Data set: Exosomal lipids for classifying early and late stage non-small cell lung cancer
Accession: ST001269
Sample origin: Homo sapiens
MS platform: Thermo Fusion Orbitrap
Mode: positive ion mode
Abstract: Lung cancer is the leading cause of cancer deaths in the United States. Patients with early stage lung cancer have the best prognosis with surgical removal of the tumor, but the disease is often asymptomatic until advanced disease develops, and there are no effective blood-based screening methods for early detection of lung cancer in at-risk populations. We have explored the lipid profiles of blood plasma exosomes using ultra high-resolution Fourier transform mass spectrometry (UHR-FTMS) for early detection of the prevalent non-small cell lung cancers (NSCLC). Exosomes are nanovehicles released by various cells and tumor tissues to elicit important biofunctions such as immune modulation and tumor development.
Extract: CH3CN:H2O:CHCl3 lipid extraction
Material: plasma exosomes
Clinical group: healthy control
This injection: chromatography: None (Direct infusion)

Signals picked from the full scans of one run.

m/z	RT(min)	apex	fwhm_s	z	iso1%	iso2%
907.851	5.18	5.4e5	118	-	-	-
928.832	5.18	4.8e5	65	-	-	-
679.482	5.18	4.1e5	103	-	-	-
810.557	5.18	3.3e5	113	-	-	-
950.817	5.18	3.2e5	86	-	-	-
549.507	5.18	2.6e5	118	-	-	-
518.321	5.18	2.5e5	59	-	-	-
396.332	5.18	2.5e5	113	-	-	-
503.377	5.18	2.4e5	44	-	-	-
933.729	5.18	2.3e5	70	-	-	-
259.282	5.18	2.2e5	269	-	-	-
1528.326	5.18	2.1e5	97	-	-	-
643.416	5.18	2.0e5	204	-	-	-
912.801	5.18	2.0e5	48	-	-	-
837.774	5.18	1.9e5	102	-	-	-
768.554	5.18	1.9e5	70	-	-	-
714.618	5.18	1.9e5	27	-	-	-
463.146	5.18	1.7e5	32	-	-	-
920.718	5.18	1.7e5	32	-	-	-
931.772	5.18	1.7e5	59	-	-	-
907.845	5.18	1.6e5	49	-	-	-
905.757	5.27	1.9e6	290	-	-	-
890.817	5.27	6.7e5	156	-	-	-
766.531	5.27	5.6e5	81	1	48	-
730.594	5.27	2.1e5	81	-	-	-
638.572	5.27	2.1e5	274	-	-	-
827.710	5.27	2.0e5	118	-	-	-
828.551	5.27	1.9e5	38	-	-	-
419.775	5.27	1.9e5	81	-	-	-
916.807	5.27	1.8e5	102	-	-	-
894.703	5.27	1.6e5	38	-	-	-
158.190	5.36	2.2e5	129	-	-	-
505.322	5.36	2.0e5	102	-	-	-
499.305	5.36	1.9e5	48	-	-	-
853.805	5.45	3.7e5	113	-	-	-
1203.351	5.45	3.3e5	59	-	-	-
337.235	5.45	2.5e5	86	-	-	-
760.641	5.45	1.9e5	220	-	-	-
822.754	5.54	1.5e6	43	-	-	-
919.715	5.54	2.4e5	75	-	-	-
842.723	5.54	2.4e5	75	-	-	-
792.707	5.54	2.0e5	91	-	-	-
801.552	5.54	2.0e5	75	-	-	-
835.758	5.54	2.0e5	65	-	-	-
924.750	5.54	1.7e5	102	-	-	-
203.184	5.54	1.7e5	38	-	-	-
1317.213	5.63	2.0e5	65	-	-	-
922.734	5.63	1.9e5	54	-	-	-
386.326	5.72	2.1e5	204	-	-	-
569.460	5.72	2.1e5	86	-	-	-
195.138	5.72	1.8e5	108	-	-	-
923.746	5.81	2.6e5	199	-	-	-
933.867	5.81	2.3e5	199	-	-	-
1317.219	5.81	1.9e5	43	-	-	-
917.836	5.81	1.8e5	54	-	-	-
220.146	5.81	1.7e5	113	-	-	-
864.801	5.90	4.1e5	151	-	-	-
898.734	5.90	2.7e5	102	-	-	-
1523.371	5.90	2.2e5	161	-	-	-
903.820	5.99	6.5e6	172	-	-	-
822.754	5.99	1.3e6	27	-	-	-
924.801	5.99	1.3e6	91	-	-	-
928.832	5.99	4.1e5	54	-	-	-
518.321	5.99	2.4e5	75	-	-	-
217.159	5.99	2.3e5	226	-	-	-
776.599	5.99	2.1e5	151	-	-	-
606.546	5.99	2.1e5	118	-	-	-
583.470	5.99	2.0e5	32	-	-	-
853.797	5.99	2.0e5	86	-	-	-
986.926	5.99	1.7e5	75	-	-	-
252.159	6.07	1.7e5	75	-	-	-
951.820	6.07	1.6e5	81	-	-	-
251.164	6.16	2.0e5	54	-	-	-
879.741	6.25	2.7e6	22	-	-	-
445.375	6.25	2.3e5	280	-	-	-
303.200	6.25	1.8e5	65	-	-	-
855.741	6.43	6.4e5	75	-	-	-
1317.217	6.43	2.2e5	22	-	-	-
569.461	6.43	1.9e5	22	-	-	-
237.148	6.61	1.8e5	54	-	-	-
858.755	6.88	1.9e5	129	-	-	-
958.879	6.88	1.7e5	59	-	-	-
896.783	6.97	1.6e5	32	-	-	-
469.445	6.97	1.5e5	65	-	-	-
463.146	7.06	2.7e5	242	-	-	-
330.300	7.06	2.0e5	27	-	-	-
239.128	7.06	1.8e5	70	-	-	-
490.265	7.15	2.0e5	70	-	-	-
340.357	7.24	1.9e5	65	-	-	-
757.622	7.24	1.9e5	75	-	-	-
702.863	7.24	1.7e5	97	-	-	-
879.741	7.33	2.9e6	70	-	-	-
907.851	7.33	4.7e5	43	-	-	-
499.305	7.33	2.3e5	59	-	-	-
881.836	7.33	2.3e5	156	-	-	-
225.148	7.33	1.7e5	59	-	-	-
505.322	7.33	1.7e5	43	-	-	-
813.620	7.42	1.1e6	172	-	-	-
928.832	7.42	4.3e5	75	-	-	-
504.328	7.42	2.0e5	65	-	-	-
808.585	7.51	3.0e6	54	-	-	-
1340.206	7.51	2.6e5	253	-	-	-
430.265	7.51	1.8e5	38	-	-	-
835.758	7.51	1.6e5	48	-	-	-
273.189	7.51	1.6e5	48	-	-	-
855.741	7.60	6.5e5	38	-	-	-
864.801	7.60	3.5e5	48	-	-	-
898.734	7.60	2.3e5	108	-	-	-
825.694	7.60	1.8e5	102	-	-	-
879.741	7.69	3.1e6	38	-	-	-
770.606	7.69	2.4e5	215	-	-	-
518.321	7.69	2.3e5	91	-	-	-
801.552	7.69	1.9e5	129	-	-	-
899.710	7.69	1.8e5	54	-	-	-
916.807	7.69	1.8e5	129	-	-	-
952.833	7.78	1.5e5	32	-	-	-
203.184	7.87	2.2e5	113	-	-	-
822.754	7.96	1.3e6	43	-	-	-
789.620	7.96	8.5e5	333	-	-	-
896.782	7.96	2.1e5	38	-	-	-
797.625	7.96	1.8e5	81	-	-	-
583.879	7.96	1.6e5	43	-	-	-
890.817	8.23	6.1e5	75	-	-	-
569.461	8.23	2.4e5	108	-	-	-
1528.327	8.23	2.2e5	140	-	-	-
827.710	8.23	2.1e5	124	-	-	-
225.112	8.23	1.6e5	27	-	-	-
714.618	8.23	1.5e5	54	-	-	-
785.588	8.32	3.7e6	91	-	-	-
808.585	8.32	3.3e6	113	-	-	-
879.741	8.32	3.0e6	75	-	-	-
924.801	8.32	1.2e6	81	-	-	-
855.741	8.32	6.3e5	27	-	-	-
907.851	8.32	4.7e5	65	-	-	-
336.326	8.32	1.6e5	38	-	-	-
881.836	8.32	1.6e5	48	-	-	-
518.321	8.41	2.6e5	70	-	-	-
789.611	8.41	2.5e5	312	-	-	-
1530.342	8.41	2.4e5	129	-	-	-
1317.210	8.41	2.1e5	177	-	-	-
919.715	8.41	2.0e5	140	-	-	-
828.551	8.41	1.9e5	91	-	-	-
419.775	8.41	1.8e5	48	-	-	-
372.231	8.41	1.6e5	48	-	-	-
441.332	8.49	1.6e5	43	-	-	-
853.805	8.58	3.8e5	129	-	-	-
1203.182	8.58	1.9e5	48	-	-	-
427.251	8.58	1.9e5	124	-	-	-
469.444	8.58	1.6e5	59	-	-	-
504.328	8.58	1.6e5	48	-	-	-
836.616	8.67	5.0e5	27	-	-	-
785.588	8.76	3.6e6	70	-	-	-
907.851	8.76	5.0e5	32	-	-	-
890.817	8.85	6.1e5	22	-	-	-
173.449	9.12	4.0e5	231	-	-	-
464.143	9.12	1.7e5	54	-	-	-
855.741	9.39	7.4e5	54	-	-	-
606.546	9.39	2.1e5	91	-	-	-
825.694	9.39	2.0e5	70	-	-	-
474.233	9.39	1.9e5	86	-	-	-
332.316	9.39	1.8e5	70	-	-	-
822.754	9.48	1.4e6	65	-	-	-
924.801	9.48	1.3e6	81	-	-	-
813.620	9.48	1.1e6	65	-	-	-
333.283	9.48	2.2e5	323	-	-	-
490.265	9.48	2.0e5	102	-	-	-
776.599	9.48	1.9e5	102	-	-	-
504.328	9.48	1.8e5	32	-	-	-
626.484	9.48	1.6e5	75	-	-	-
458.348	9.57	1.9e5	70	-	-	-
499.305	9.66	2.7e5	48	-	-	-
785.588	9.93	3.5e6	27	-	-	-
705.582	9.93	2.2e5	22	-	-	-
569.460	9.93	1.9e5	65	-	-	-
336.326	10.02	1.6e5	70	-	-	-
236.177	10.20	3.8e5	312	-	-	-
